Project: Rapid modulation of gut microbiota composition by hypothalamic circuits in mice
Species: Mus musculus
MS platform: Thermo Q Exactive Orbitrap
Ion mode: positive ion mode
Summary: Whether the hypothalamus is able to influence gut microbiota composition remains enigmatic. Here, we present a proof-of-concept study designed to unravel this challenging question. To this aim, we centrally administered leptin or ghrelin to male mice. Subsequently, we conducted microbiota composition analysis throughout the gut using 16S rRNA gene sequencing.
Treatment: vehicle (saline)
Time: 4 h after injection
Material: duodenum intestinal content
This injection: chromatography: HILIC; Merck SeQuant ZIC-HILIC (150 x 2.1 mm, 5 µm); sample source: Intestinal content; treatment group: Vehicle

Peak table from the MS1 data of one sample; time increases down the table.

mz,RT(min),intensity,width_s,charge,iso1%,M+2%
243.002,23.87,8.1e4,77,-,-,-
141.983,23.87,8.0e4,77,-,-,-
79.043,23.87,4.4e4,70,-,-,-
172.152,23.87,4.1e4,318,-,-,-
184.985,23.98,5.4e5,54,1,7,-
139.988,23.98,2.1e5,64,-,-,-
130.159,24.03,8.7e5,99,-,-,-
110.060,24.03,1.2e5,26,-,-,-
88.076,24.09,8.7e5,61,-,-,-
150.058,24.09,6.6e5,26,-,-,-
118.066,24.09,1.3e5,13,-,-,-
188.128,24.09,3.5e4,96,-,-,-
79.990,24.14,5.9e5,112,-,-,-
69.045,24.14,1.6e5,776,-,-,-
132.003,24.14,4.3e4,96,-,-,-
90.094,24.14,3.6e4,22,-,-,-
244.997,24.14,3.6e4,77,-,-,-
104.071,24.25,7.5e5,29,-,-,-
88.076,24.36,8.3e5,38,-,-,-
141.113,24.36,4.7e5,77,-,-,-
130.159,24.41,8.3e5,35,-,-,-
114.062,24.41,1.9e5,67,-,-,-
110.060,24.41,1.0e5,119,-,-,-
195.993,24.41,4.7e4,237,-,-,-
114.100,24.52,6.7e4,29,-,-,-
115.069,24.57,1.2e6,61,-,-,-
104.071,24.57,5.7e5,19,-,-,-
61.040,24.57,3.1e5,423,-,-,-
114.034,24.57,8.1e4,61,-,-,-
135.003,24.62,7.7e4,138,-,-,-
79.990,24.68,5.5e5,22,-,-,-
102.091,24.68,3.4e5,468,-,-,-
83.080,24.73,1.6e5,90,-,-,-
225.207,24.73,1.1e5,58,-,-,-
83.063,24.78,3.1e5,61,-,-,-
74.096,24.89,1.7e6,48,-,-,-
88.076,24.94,6.9e5,119,-,-,-
150.058,25.00,7.3e5,77,-,-,-
130.159,25.05,7.4e5,48,-,-,-
79.990,25.05,4.9e5,16,-,-,-
60.081,25.10,2.6e5,45,-,-,-
201.991,25.16,7.8e4,157,-,-,-
121.069,25.16,3.6e4,231,-,-,-
227.925,25.21,3.6e4,176,-,-,-
137.046,25.26,1.5e6,237,-,-,-
104.071,25.26,1.1e6,70,-,-,-
210.112,25.26,5.7e4,26,-,-,-
199.108,25.32,4.3e4,109,-,-,-
217.155,25.32,3.9e4,35,-,-,-
81.048,25.32,3.7e4,19,-,-,-
213.123,25.32,3.5e4,38,-,-,-
138.995,25.42,8.3e4,234,-,-,-
155.974,25.42,3.5e4,74,-,-,-
82.048,25.48,6.5e5,16,-,-,-
79.990,25.48,5.5e5,58,-,-,-
224.012,25.48,1.3e5,260,-,-,-
223.988,25.48,1.1e5,369,-,-,-
267.962,25.48,4.8e4,45,-,-,-
226.936,25.48,4.7e4,144,-,-,-
83.058,25.58,3.4e5,64,-,-,-
115.070,25.69,1.1e6,122,-,-,-
114.063,25.69,1.6e5,100,-,-,-
116.071,25.74,1.5e6,71,-,-,-
130.159,25.90,7.4e5,42,-,-,-
74.060,25.90,5.9e5,84,-,-,-
199.975,25.90,2.2e5,244,-,-,-
114.062,25.90,1.8e5,135,-,-,-
293.896,25.96,6.1e4,138,-,-,-
141.113,26.01,3.8e5,64,-,-,-
114.073,26.01,3.7e4,32,-,-,-
142.948,26.06,8.2e4,411,-,-,-
218.981,26.06,3.5e4,340,-,-,-
277.922,26.17,8.4e4,170,-,-,-
90.094,26.17,4.1e4,22,-,-,-
192.944,26.22,4.0e5,225,-,-,-
60.081,26.22,3.1e5,54,-,-,-
240.944,26.22,5.5e4,138,-,-,-
266.877,26.22,4.5e4,209,-,-,-
104.071,26.28,1.3e6,26,-,-,-
95.024,26.28,3.9e4,635,-,-,-
191.962,26.38,3.6e4,231,-,-,-
79.990,26.44,4.9e5,23,-,-,-
90.094,26.44,4.7e4,19,-,-,-
107.967,26.60,1.7e6,199,-,-,-
130.086,26.60,1.1e6,398,-,-,-
130.159,26.60,7.9e5,42,-,-,-
108.068,26.60,4.8e5,154,-,-,-
208.918,26.60,1.7e5,244,-,-,-
180.990,26.60,8.4e4,209,-,-,-
110.060,26.60,7.1e4,52,-,-,-
102.091,26.76,3.8e5,106,-,-,-
82.053,26.76,6.6e4,154,-,-,-
64.016,26.87,1.7e6,16,-,-,-
101.079,26.97,2.1e5,202,-,-,-
81.042,26.97,1.2e5,42,-,-,-
114.074,26.97,4.4e4,61,-,-,-
88.076,27.03,6.0e5,163,-,-,-
94.053,27.03,5.1e5,64,-,-,-
213.983,27.03,2.3e5,263,-,-,-
165.925,27.03,1.8e5,250,-,-,-
